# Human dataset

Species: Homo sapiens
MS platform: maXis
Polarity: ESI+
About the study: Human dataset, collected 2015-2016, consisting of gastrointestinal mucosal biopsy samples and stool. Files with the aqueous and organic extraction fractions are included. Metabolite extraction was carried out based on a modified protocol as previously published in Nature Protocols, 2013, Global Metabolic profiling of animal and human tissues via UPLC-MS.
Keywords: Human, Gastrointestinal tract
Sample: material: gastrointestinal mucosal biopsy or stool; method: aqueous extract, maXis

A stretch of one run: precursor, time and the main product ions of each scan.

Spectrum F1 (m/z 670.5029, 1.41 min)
312.933 | 17
352.964 | 15
385.284 | 15
389.911 | 14
458.408 | 15
458.825 | 16
461.870 | 14
504.862 | 14
523.777 | 16
540.009 | 30
573.237 | 18
622.026 | 100
622.149 | 15
623.035 | 35

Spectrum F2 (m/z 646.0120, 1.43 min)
154.057 | 13
212.113 | 14
242.935 | 14
267.163 | 13
333.845 | 18
341.231 | 15
402.165 | 14
438.324 | 13
459.947 | 16
512.232 | 13
546.315 | 14
550.281 | 14
575.169 | 13
644.015 | 100

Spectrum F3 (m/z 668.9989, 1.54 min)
256.970 | 4
455.991 | 8
462.841 | 4
469.886 | 4
482.882 | 6
507.908 | 4
530.416 | 4
539.991 | 11
547.069 | 4
558.018 | 5
602.028 | 4
622.027 | 100
623.030 | 23
641.036 | 4

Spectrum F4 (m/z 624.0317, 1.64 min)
331.953 | 2
351.960 | 1
393.970 | 3
413.975 | 2
415.970 | 2
455.986 | 3
475.990 | 3
477.988 | 5
540.004 | 13
541.007 | 2
558.014 | 6
622.028 | 100
624.031 | 3

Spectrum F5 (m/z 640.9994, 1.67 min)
266.968 | 14
288.936 | 13
299.003 | 16
308.984 | 13
371.972 | 14
387.368 | 15
455.984 | 33
508.702 | 16
527.995 | 21
540.005 | 16
582.018 | 18
602.019 | 100
603.015 | 21
637.970 | 18

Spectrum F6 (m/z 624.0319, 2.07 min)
331.954 | 2
351.958 | 1
393.970 | 3
413.976 | 2
415.970 | 2
455.987 | 2
475.992 | 3
477.989 | 4
540.004 | 12
541.006 | 2
558.016 | 4
622.028 | 100
624.032 | 2

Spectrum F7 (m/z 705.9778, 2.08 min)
173.970 | 14
453.983 | 15
527.958 | 15
588.910 | 14
602.028 | 55
603.044 | 15
622.029 | 31
644.007 | 100
644.986 | 22
645.023 | 18
663.297 | 17
679.987 | 14
685.985 | 20
705.979 | 36

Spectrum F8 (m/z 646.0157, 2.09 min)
164.049 | 8
269.161 | 9
273.041 | 9
307.140 | 8
353.396 | 9
393.800 | 11
455.846 | 11
462.148 | 9
527.917 | 9
539.230 | 9
544.038 | 8
561.209 | 9
644.009 | 100
644.119 | 8

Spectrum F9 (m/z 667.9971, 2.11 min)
248.902 | 4
293.166 | 3
360.953 | 4
475.985 | 3
477.991 | 5
501.456 | 3
518.000 | 4
527.926 | 4
539.999 | 17
557.038 | 4
622.027 | 100
623.026 | 17
624.037 | 7
624.118 | 4

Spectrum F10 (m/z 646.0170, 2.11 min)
310.940 | 9
319.199 | 10
340.232 | 9
341.233 | 8
350.943 | 10
376.267 | 8
445.012 | 8
480.908 | 8
487.015 | 13
498.110 | 8
519.618 | 8
577.902 | 8
594.905 | 9
644.008 | 100

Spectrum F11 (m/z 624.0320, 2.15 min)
331.953 | 1
351.959 | 1
393.970 | 3
413.975 | 2
415.971 | 1
455.985 | 2
475.994 | 3
477.987 | 4
540.004 | 11
541.007 | 2
558.014 | 4
622.028 | 100
624.030 | 2

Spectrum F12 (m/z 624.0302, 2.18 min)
289.943 | 1
331.954 | 2
351.960 | 1
393.970 | 3
413.974 | 2
415.972 | 2
455.987 | 2
475.994 | 3
477.987 | 5
540.004 | 11
541.007 | 2
558.016 | 4
622.028 | 100
624.030 | 2

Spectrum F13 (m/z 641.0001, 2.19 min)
186.986 | 12
290.011 | 12
307.004 | 12
393.985 | 12
403.743 | 12
455.991 | 15
477.992 | 20
518.009 | 14
540.008 | 14
577.993 | 13
582.013 | 14
602.024 | 100
619.966 | 18
622.031 | 16

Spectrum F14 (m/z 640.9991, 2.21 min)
212.908 | 14
248.993 | 17
310.982 | 17
326.155 | 16
374.858 | 14
410.929 | 14
510.742 | 20
523.440 | 14
540.011 | 19
542.000 | 26
546.794 | 14
582.008 | 17
599.964 | 21
602.027 | 100

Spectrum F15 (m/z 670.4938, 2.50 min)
217.078 | 11
264.075 | 13
311.969 | 10
455.991 | 10
515.814 | 11
521.795 | 11
537.143 | 13
540.014 | 12
586.233 | 12
602.014 | 13
622.031 | 100
623.035 | 24
624.027 | 14
667.000 | 11

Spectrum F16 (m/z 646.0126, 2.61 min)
170.959 | 10
181.132 | 10
231.148 | 10
387.913 | 10
426.029 | 12
455.978 | 9
467.236 | 10
468.149 | 10
470.007 | 11
517.142 | 11
537.923 | 10
542.243 | 11
565.951 | 9
644.008 | 100

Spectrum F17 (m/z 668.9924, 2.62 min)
322.168 | 5
418.760 | 5
440.824 | 5
453.474 | 5
492.834 | 5
517.937 | 5
540.003 | 11
594.866 | 5
622.023 | 100
623.024 | 7
623.033 | 10
623.854 | 5
640.998 | 6
667.008 | 5

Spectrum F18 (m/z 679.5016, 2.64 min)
102.938 | 33
170.075 | 12
194.082 | 11
336.976 | 11
366.441 | 13
406.888 | 12
415.115 | 11
502.085 | 15
542.322 | 13
566.420 | 13
591.178 | 13
622.025 | 100
623.044 | 21
649.986 | 13

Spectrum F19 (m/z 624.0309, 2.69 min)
331.953 | 1
393.971 | 3
413.975 | 2
415.971 | 2
455.987 | 2
457.981 | 1
475.992 | 4
477.989 | 4
540.005 | 11
541.008 | 2
558.015 | 4
622.028 | 100
624.034 | 2

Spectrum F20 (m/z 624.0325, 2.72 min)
331.953 | 2
393.968 | 2
413.976 | 2
415.970 | 1
455.985 | 2
457.983 | 1
475.991 | 2
477.989 | 5
540.005 | 11
541.006 | 2
558.015 | 4
622.029 | 100
624.033 | 2

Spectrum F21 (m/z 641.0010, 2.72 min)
341.735 | 12
425.318 | 14
435.857 | 14
452.115 | 14
454.013 | 13
455.965 | 16
479.547 | 14
518.002 | 19
566.847 | 12
571.323 | 13
577.788 | 14
582.010 | 34
599.949 | 16
602.024 | 100

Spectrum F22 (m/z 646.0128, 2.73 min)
159.113 | 10
196.055 | 10
260.122 | 10
309.167 | 13
327.206 | 11
363.062 | 10
412.039 | 12
417.853 | 11
430.093 | 12
430.179 | 12
543.198 | 11
567.710 | 10
644.009 | 100
644.106 | 11

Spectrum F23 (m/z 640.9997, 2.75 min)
266.975 | 13
287.986 | 12
318.005 | 13
327.988 | 15
373.969 | 13
393.883 | 13
410.127 | 17
518.018 | 13
568.649 | 14
582.012 | 20
602.019 | 100
603.031 | 21
617.961 | 14
622.009 | 18

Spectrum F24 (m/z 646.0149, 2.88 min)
302.086 | 9
303.097 | 11
352.137 | 10
364.200 | 12
414.900 | 9
426.238 | 13
441.217 | 10
442.284 | 12
483.140 | 10
491.218 | 10
499.190 | 10
577.089 | 10
644.008 | 100
646.008 | 14

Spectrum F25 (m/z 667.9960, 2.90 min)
202.087 | 6
289.264 | 6
323.884 | 6
326.084 | 7
343.415 | 7
422.871 | 7
449.035 | 6
455.987 | 7
510.004 | 6
540.002 | 11
571.214 | 6
578.630 | 6
622.027 | 100
623.030 | 20

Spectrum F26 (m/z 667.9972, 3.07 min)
159.075 | 6
171.079 | 6
332.915 | 7
393.972 | 7
410.957 | 6
422.721 | 6
474.570 | 8
477.984 | 7
515.873 | 6
533.901 | 7
539.991 | 18
544.925 | 6
622.032 | 100
623.027 | 29

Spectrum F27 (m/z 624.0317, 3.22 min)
331.953 | 2
351.957 | 1
393.970 | 3
413.975 | 2
415.971 | 2
455.986 | 2
475.991 | 2
477.987 | 5
540.004 | 11
541.007 | 1
558.014 | 3
622.028 | 100
624.030 | 2

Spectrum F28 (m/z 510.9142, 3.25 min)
110.071 | 100
136.074 | 59
173.090 | 36
175.118 | 63
181.108 | 37
201.083 | 36
248.116 | 35
272.121 | 31
287.137 | 36
304.160 | 31
337.197 | 47
365.195 | 41
417.244 | 40
488.278 | 66

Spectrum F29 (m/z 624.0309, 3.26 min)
289.942 | 1
331.952 | 1
351.959 | 1
393.969 | 3
413.975 | 2
415.971 | 2
455.985 | 2
475.992 | 3
477.987 | 5
540.004 | 10
541.006 | 2
558.014 | 4
622.028 | 100
624.031 | 2

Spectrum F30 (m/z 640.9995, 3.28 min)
136.076 | 12
269.909 | 15
384.210 | 18
394.926 | 16
395.963 | 14
476.974 | 17
495.768 | 12
562.003 | 14
577.955 | 14
582.022 | 15
602.027 | 100
604.017 | 17
617.973 | 19
631.013 | 13

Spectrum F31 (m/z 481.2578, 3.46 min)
120.083 | 14
129.102 | 10
197.099 | 7
202.070 | 9
249.094 | 8
259.032 | 8
261.157 | 8
292.094 | 10
343.928 | 8
382.854 | 9
409.087 | 8
414.155 | 8
458.860 | 8
481.262 | 100

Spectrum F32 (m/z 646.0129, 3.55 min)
102.057 | 16
120.079 | 11
136.079 | 10
169.098 | 9
387.257 | 9
447.358 | 9
470.533 | 9
480.877 | 10
483.876 | 9
527.633 | 9
545.264 | 9
584.201 | 10
588.321 | 10
644.013 | 100

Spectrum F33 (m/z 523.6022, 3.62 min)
104.053 | 36
155.115 | 37
158.100 | 45
170.998 | 34
173.133 | 51
183.149 | 45
203.116 | 100
204.121 | 35
221.090 | 41
223.140 | 36
267.111 | 34
284.165 | 35
297.153 | 38
318.989 | 42

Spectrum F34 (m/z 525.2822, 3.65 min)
101.068 | 61
129.103 | 71
158.098 | 100
158.912 | 49
178.988 | 55
229.119 | 52
245.111 | 53
277.114 | 52
305.757 | 52
322.961 | 61
344.932 | 54
358.085 | 68
485.733 | 52
495.155 | 55

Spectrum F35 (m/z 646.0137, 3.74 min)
160.099 | 10
299.169 | 10
381.722 | 10
387.976 | 11
395.025 | 10
490.407 | 10
507.168 | 10
517.538 | 10
526.231 | 10
533.690 | 10
559.187 | 11
577.187 | 10
622.568 | 12
644.009 | 100

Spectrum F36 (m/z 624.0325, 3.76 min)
331.954 | 1
351.958 | 1
393.971 | 3
413.976 | 2
415.970 | 2
455.987 | 3
475.993 | 2
477.988 | 5
540.004 | 11
541.009 | 1
558.016 | 4
622.028 | 100
624.031 | 2

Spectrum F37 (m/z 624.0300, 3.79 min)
331.953 | 1
351.959 | 1
393.970 | 3
413.976 | 2
415.971 | 2
455.985 | 3
475.993 | 2
477.988 | 5
540.004 | 12
541.006 | 2
558.015 | 4
622.028 | 100
624.030 | 3

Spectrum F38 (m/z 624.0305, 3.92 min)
331.953 | 1
393.969 | 2
413.977 | 2
415.971 | 1
455.987 | 2
475.991 | 2
477.988 | 5
540.005 | 12
541.008 | 1
558.016 | 3
622.028 | 100
624.033 | 2

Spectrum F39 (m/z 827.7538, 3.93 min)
129.102 | 100
183.150 | 23
187.074 | 20
213.083 | 27
217.079 | 36
226.115 | 41
240.129 | 27
244.129 | 33
245.089 | 19
313.189 | 19
730.352 | 20
773.881 | 20
774.166 | 18
808.941 | 18

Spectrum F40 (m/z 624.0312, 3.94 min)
331.954 | 2
351.959 | 1
393.970 | 2
413.974 | 2
415.972 | 2
455.987 | 2
475.992 | 3
477.988 | 5
540.005 | 13
541.005 | 2
558.015 | 4
622.028 | 100
624.032 | 2

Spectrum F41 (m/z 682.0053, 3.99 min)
159.091 | 39
230.128 | 13
385.211 | 8
415.853 | 9
420.215 | 10
495.919 | 10
498.115 | 9
539.577 | 10
540.021 | 13
576.793 | 9
619.537 | 11
622.028 | 100
623.036 | 21
640.769 | 10

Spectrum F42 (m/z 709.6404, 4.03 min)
106.050 | 20
129.102 | 100
187.068 | 26
195.112 | 16
213.087 | 18
216.135 | 17
217.075 | 14
226.117 | 14
240.100 | 18
240.135 | 33
244.127 | 34
258.109 | 14
313.184 | 24
622.035 | 15

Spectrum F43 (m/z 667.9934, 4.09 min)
115.091 | 10
224.181 | 9
237.144 | 9
273.120 | 10
337.086 | 10
451.151 | 10
522.003 | 10
540.019 | 18
602.021 | 11
602.697 | 11
621.148 | 10
622.024 | 100
623.023 | 15
624.048 | 11

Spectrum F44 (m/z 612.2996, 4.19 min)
110.070 | 22
120.079 | 13
130.088 | 20
136.072 | 18
147.112 | 18
235.119 | 35
237.123 | 100
265.118 | 23
285.129 | 18
363.682 | 16
364.178 | 11
425.214 | 12
589.336 | 20
590.264 | 13

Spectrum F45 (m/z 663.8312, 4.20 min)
104.051 | 18
158.099 | 36
203.124 | 32
204.125 | 30
229.153 | 46
230.152 | 21
231.123 | 19
247.144 | 22
297.150 | 26
360.140 | 22
540.011 | 23
602.019 | 28
622.029 | 100
623.037 | 19

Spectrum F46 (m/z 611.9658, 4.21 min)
110.072 | 44
120.079 | 49
129.099 | 18
130.084 | 21
136.075 | 26
235.117 | 60
235.147 | 21
237.122 | 100
238.121 | 28
257.139 | 18
265.115 | 22
382.185 | 21
427.204 | 20
497.217 | 22

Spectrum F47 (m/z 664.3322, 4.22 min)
152.053 | 9
155.084 | 11
212.073 | 9
217.166 | 11
229.156 | 28
331.062 | 11
406.162 | 9
421.130 | 9
464.196 | 9
468.899 | 9
601.218 | 9
602.010 | 10
622.029 | 100
623.008 | 10

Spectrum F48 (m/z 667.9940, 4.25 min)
151.007 | 9
187.147 | 9
199.116 | 8
214.925 | 10
397.414 | 8
513.435 | 10
537.771 | 9
540.009 | 11
569.318 | 10
622.030 | 100
623.024 | 10
624.016 | 10
637.102 | 9
653.014 | 11

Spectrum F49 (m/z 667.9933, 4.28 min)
70.980 | 9
342.936 | 9
348.672 | 11
455.982 | 10
458.438 | 11
465.569 | 10
499.737 | 9
511.781 | 9
539.996 | 12
558.012 | 14
622.025 | 100
623.024 | 15
624.062 | 14
664.343 | 13

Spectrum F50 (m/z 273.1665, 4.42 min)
114.043 | 9
114.972 | 9
131.007 | 10
136.978 | 10
138.921 | 9
152.953 | 10
172.932 | 10
186.956 | 10
190.945 | 10
201.971 | 12
205.137 | 10
220.963 | 9
232.926 | 10
273.167 | 100

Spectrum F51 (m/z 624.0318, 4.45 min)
289.942 | 1
331.956 | 2
351.958 | 2
393.970 | 4
413.978 | 2
415.972 | 2
455.987 | 3
475.993 | 2
477.988 | 6
540.006 | 14
541.005 | 2
558.015 | 4
622.029 | 100
624.032 | 3

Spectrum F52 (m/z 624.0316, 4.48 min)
331.954 | 2
351.960 | 1
393.970 | 3
413.975 | 2
415.969 | 2
455.987 | 2
457.981 | 1
475.991 | 3
477.989 | 5
540.005 | 13
541.006 | 2
558.016 | 4
622.029 | 100
624.030 | 2

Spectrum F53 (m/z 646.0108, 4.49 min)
169.093 | 15
226.120 | 15
326.206 | 12
354.198 | 11
359.238 | 13
376.185 | 12
485.142 | 11
511.210 | 11
533.754 | 11
552.248 | 13
574.284 | 11
599.706 | 13
622.017 | 12
644.006 | 100

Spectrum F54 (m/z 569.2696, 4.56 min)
110.070 | 73
120.080 | 35
129.100 | 15
136.076 | 53
166.058 | 24
183.115 | 26
207.115 | 17
235.120 | 59
237.123 | 100
238.123 | 18
265.118 | 29
382.193 | 19
497.208 | 18
563.244 | 15

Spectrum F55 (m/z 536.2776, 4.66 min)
104.052 | 25
120.081 | 64
132.080 | 22
206.100 | 43
207.111 | 26
233.167 | 28
248.162 | 31
251.121 | 100
252.121 | 34
279.115 | 22
282.145 | 27
428.252 | 24
446.256 | 66
447.262 | 22

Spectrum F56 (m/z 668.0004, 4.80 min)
102.053 | 12
104.051 | 12
129.101 | 19
201.122 | 11
228.138 | 16
228.171 | 13
250.125 | 11
315.190 | 12
477.994 | 12
567.331 | 12
570.069 | 11
609.021 | 13
622.024 | 100
623.036 | 18

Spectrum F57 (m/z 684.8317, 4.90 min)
110.071 | 23
136.081 | 10
149.011 | 11
293.149 | 12
416.735 | 10
467.219 | 10
500.743 | 13
536.281 | 13
563.946 | 11
569.964 | 10
572.271 | 11
622.025 | 100
623.036 | 31
624.047 | 11

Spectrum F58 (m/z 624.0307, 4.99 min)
289.942 | 1
290.927 | 1
331.953 | 2
393.969 | 3
413.978 | 2
415.973 | 2
455.986 | 3
475.992 | 3
477.987 | 5
540.006 | 12
541.006 | 2
558.015 | 3
622.029 | 100
624.032 | 2

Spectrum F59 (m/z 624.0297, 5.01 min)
331.953 | 2
351.959 | 1
393.970 | 3
413.976 | 2
415.970 | 2
455.985 | 3
457.981 | 1
475.993 | 3
477.988 | 5
540.005 | 15
541.006 | 1
558.015 | 4
622.028 | 100
624.030 | 2

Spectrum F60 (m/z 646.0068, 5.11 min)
129.103 | 16
139.085 | 19
162.051 | 12
245.127 | 16
312.159 | 12
323.165 | 12
358.130 | 11
367.249 | 11
478.079 | 12
493.197 | 11
567.264 | 12
622.024 | 14
629.834 | 11
644.008 | 100

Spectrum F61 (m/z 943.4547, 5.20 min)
199.109 | 26
221.113 | 25
251.122 | 19
279.117 | 43
318.164 | 100
319.171 | 23
330.180 | 30
331.184 | 19
366.147 | 18
392.198 | 28
461.223 | 43
479.226 | 18
580.290 | 20
943.447 | 41

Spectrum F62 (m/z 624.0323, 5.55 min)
289.944 | 1
331.953 | 2
351.959 | 1
393.970 | 3
413.976 | 2
415.973 | 2
455.987 | 3
475.994 | 3
477.989 | 5
540.005 | 13
541.006 | 2
558.015 | 4
622.028 | 100
624.034 | 3

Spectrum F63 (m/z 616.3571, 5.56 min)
116.074 | 36
144.076 | 36
152.063 | 36
201.129 | 38
207.114 | 40
246.125 | 38
262.167 | 36
359.906 | 38
367.348 | 43
489.293 | 41
540.015 | 100
552.300 | 36
580.091 | 36
614.321 | 52

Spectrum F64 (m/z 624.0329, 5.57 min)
291.936 | 1
331.954 | 2
351.959 | 1
393.970 | 3
413.976 | 2
415.972 | 3
455.984 | 3
475.993 | 3
477.988 | 5
540.005 | 14
541.009 | 2
558.015 | 5
622.029 | 100
624.034 | 2

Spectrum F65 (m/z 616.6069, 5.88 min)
133.086 | 100
137.053 | 58
149.093 | 49
168.103 | 51
177.108 | 71
181.095 | 58
213.164 | 49
254.142 | 81
344.770 | 51
406.796 | 51
498.079 | 49
540.002 | 60
558.019 | 64
602.707 | 59

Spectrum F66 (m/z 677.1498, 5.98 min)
102.067 | 80
124.081 | 43
131.065 | 26
133.085 | 75
134.092 | 22
144.075 | 37
146.092 | 51
155.077 | 21
155.096 | 24
166.089 | 37
174.072 | 34
177.111 | 100
675.368 | 22
675.635 | 27

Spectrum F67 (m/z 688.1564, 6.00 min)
102.065 | 71
124.080 | 100
133.087 | 85
144.074 | 54
146.092 | 41
155.098 | 37
166.087 | 29
177.113 | 52
188.099 | 34
232.127 | 27
287.139 | 28
540.009 | 29
602.029 | 71
649.993 | 29

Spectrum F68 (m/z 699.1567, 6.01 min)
102.066 | 36
124.081 | 52
133.086 | 100
144.077 | 27
146.093 | 30
160.045 | 18
166.090 | 28
168.106 | 16
177.113 | 22
210.113 | 21
221.133 | 17
232.128 | 16
235.789 | 16
622.023 | 24

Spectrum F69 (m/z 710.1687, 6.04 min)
102.067 | 41
129.101 | 22
133.086 | 100
134.088 | 16
137.062 | 30
144.074 | 36
146.093 | 29
155.096 | 40
166.088 | 33
175.097 | 16
177.111 | 63
188.099 | 17
221.138 | 19
411.147 | 16

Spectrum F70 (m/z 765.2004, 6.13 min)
102.066 | 42
110.073 | 20
117.090 | 21
124.080 | 53
129.100 | 25
133.086 | 100
144.076 | 28
146.092 | 25
166.089 | 32
168.107 | 33
177.111 | 96
210.116 | 23
221.134 | 41
622.027 | 18

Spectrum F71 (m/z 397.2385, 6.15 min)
115.961 | 100
171.009 | 38
171.048 | 36
184.963 | 32
229.918 | 34
247.932 | 59
271.931 | 36
279.282 | 35
315.160 | 43
316.974 | 34
324.989 | 32
336.946 | 32
341.235 | 40
351.779 | 31

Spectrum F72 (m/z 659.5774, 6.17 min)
102.067 | 34
124.080 | 33
133.086 | 100
134.089 | 10
144.076 | 34
146.092 | 31
155.098 | 20
166.089 | 38
168.106 | 14
177.112 | 55
188.102 | 18
210.115 | 14
221.136 | 18
481.256 | 11

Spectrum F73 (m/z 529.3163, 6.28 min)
102.068 | 46
124.081 | 40
131.059 | 34
133.085 | 100
144.075 | 40
146.093 | 33
152.060 | 23
166.090 | 39
174.070 | 33
177.111 | 86
196.083 | 25
251.078 | 27
277.099 | 27
481.263 | 23

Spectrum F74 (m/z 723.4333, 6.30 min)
102.065 | 48
124.081 | 42
133.085 | 100
144.074 | 37
146.091 | 32
155.097 | 22
166.089 | 72
177.111 | 66
188.101 | 42
199.092 | 18
210.113 | 18
221.135 | 28
254.143 | 30
265.159 | 19

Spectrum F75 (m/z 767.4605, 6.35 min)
102.065 | 21
124.079 | 46
133.085 | 100
137.048 | 23
144.077 | 22
157.087 | 21
166.090 | 46
168.114 | 21
175.086 | 20
177.113 | 64
188.102 | 21
210.116 | 30
383.200 | 26
481.268 | 20

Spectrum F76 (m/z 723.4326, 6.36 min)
115.083 | 28
120.082 | 24
124.080 | 73
133.084 | 100
144.077 | 36
146.092 | 61
155.095 | 45
166.092 | 29
177.112 | 44
210.116 | 38
221.143 | 25
228.093 | 27
701.393 | 24
721.391 | 32

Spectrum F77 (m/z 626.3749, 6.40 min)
102.068 | 17
124.081 | 9
133.086 | 33
144.075 | 8
166.087 | 10
177.112 | 14
188.102 | 8
277.096 | 8
540.000 | 9
541.010 | 12
542.003 | 9
559.019 | 6
623.029 | 100
624.032 | 40

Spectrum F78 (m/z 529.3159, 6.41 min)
102.069 | 43
124.079 | 66
131.059 | 29
133.085 | 100
144.076 | 31
146.092 | 44
166.091 | 31
177.109 | 46
189.043 | 28
196.085 | 51
277.093 | 33
437.241 | 26
447.232 | 29
525.288 | 48

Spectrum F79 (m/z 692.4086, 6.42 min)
102.066 | 34
124.080 | 28
133.085 | 100
137.065 | 32
144.076 | 43
146.094 | 30
161.048 | 18
166.090 | 30
175.089 | 21
177.112 | 50
210.115 | 26
539.999 | 18
602.024 | 37
649.988 | 21

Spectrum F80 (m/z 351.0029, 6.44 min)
105.075 | 8
108.011 | 18
183.037 | 20
184.043 | 18
185.052 | 28
200.923 | 8
211.910 | 8
233.195 | 13
260.980 | 8
261.083 | 19
262.089 | 100
263.095 | 15
294.079 | 9
325.136 | 8

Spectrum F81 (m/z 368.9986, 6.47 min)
125.997 | 71
176.938 | 72
206.973 | 84
214.870 | 97
217.950 | 69
229.915 | 83
247.935 | 100
264.985 | 76
271.931 | 74
279.980 | 75
292.009 | 68
299.980 | 77
308.988 | 76
331.944 | 82

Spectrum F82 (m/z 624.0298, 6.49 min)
331.953 | 1
351.957 | 1
393.970 | 3
413.976 | 2
415.973 | 2
455.985 | 2
475.990 | 2
477.988 | 4
540.004 | 12
541.009 | 2
558.015 | 4
622.028 | 100
624.033 | 2

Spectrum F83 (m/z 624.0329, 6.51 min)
289.943 | 1
331.953 | 1
393.969 | 3
413.977 | 2
415.972 | 2
455.987 | 3
475.992 | 3
477.989 | 5
540.005 | 11
541.007 | 2
558.017 | 4
622.029 | 100
624.032 | 2

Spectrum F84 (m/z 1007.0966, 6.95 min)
120.080 | 100
129.102 | 74
231.107 | 41
259.107 | 73
317.136 | 42
477.250 | 43
716.437 | 65
716.954 | 62
772.986 | 49
773.491 | 63
823.501 | 54
824.004 | 65
824.505 | 52
890.023 | 49

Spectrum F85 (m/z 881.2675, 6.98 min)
120.080 | 100
129.101 | 39
157.095 | 28
187.070 | 41
198.086 | 29
216.095 | 79
259.101 | 48
277.114 | 35
356.142 | 31
524.342 | 32
716.441 | 31
716.950 | 40
772.990 | 34
823.500 | 32

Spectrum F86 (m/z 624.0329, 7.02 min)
331.952 | 2
351.961 | 1
393.969 | 3
413.977 | 2
415.972 | 2
455.989 | 2
457.979 | 2
475.992 | 3
477.988 | 6
540.005 | 13
541.006 | 2
558.012 | 4
622.029 | 100
624.032 | 3

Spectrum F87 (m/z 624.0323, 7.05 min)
331.952 | 2
351.959 | 2
393.970 | 3
413.974 | 2
415.972 | 2
455.986 | 3
475.994 | 3
477.988 | 6
540.005 | 12
541.007 | 2
558.017 | 5
622.028 | 100
624.032 | 3

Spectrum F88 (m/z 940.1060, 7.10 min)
120.081 | 60
129.102 | 100
170.042 | 27
187.068 | 29
215.138 | 34
259.104 | 32
282.103 | 30
356.140 | 27
477.242 | 27
630.416 | 27
716.429 | 35
824.003 | 38
840.389 | 29
890.033 | 29

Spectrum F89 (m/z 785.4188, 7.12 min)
120.080 | 99
121.084 | 23
129.101 | 100
136.078 | 39
173.130 | 42
201.120 | 47
216.099 | 52
225.124 | 25
356.142 | 28
550.015 | 24
688.914 | 27
716.448 | 39
716.948 | 33
755.457 | 30

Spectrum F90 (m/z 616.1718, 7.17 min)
161.044 | 8
166.089 | 8
267.131 | 8
268.884 | 10
284.089 | 8
354.852 | 9
478.419 | 8
555.156 | 14
556.175 | 11
557.160 | 40
558.014 | 10
558.160 | 12
614.180 | 22
616.171 | 100

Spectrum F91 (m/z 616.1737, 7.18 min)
302.973 | 5
356.396 | 5
360.326 | 5
456.710 | 5
463.031 | 5
484.191 | 5
497.476 | 6
498.031 | 4
507.446 | 5
555.179 | 6
557.159 | 61
558.167 | 13
614.176 | 11
616.172 | 100
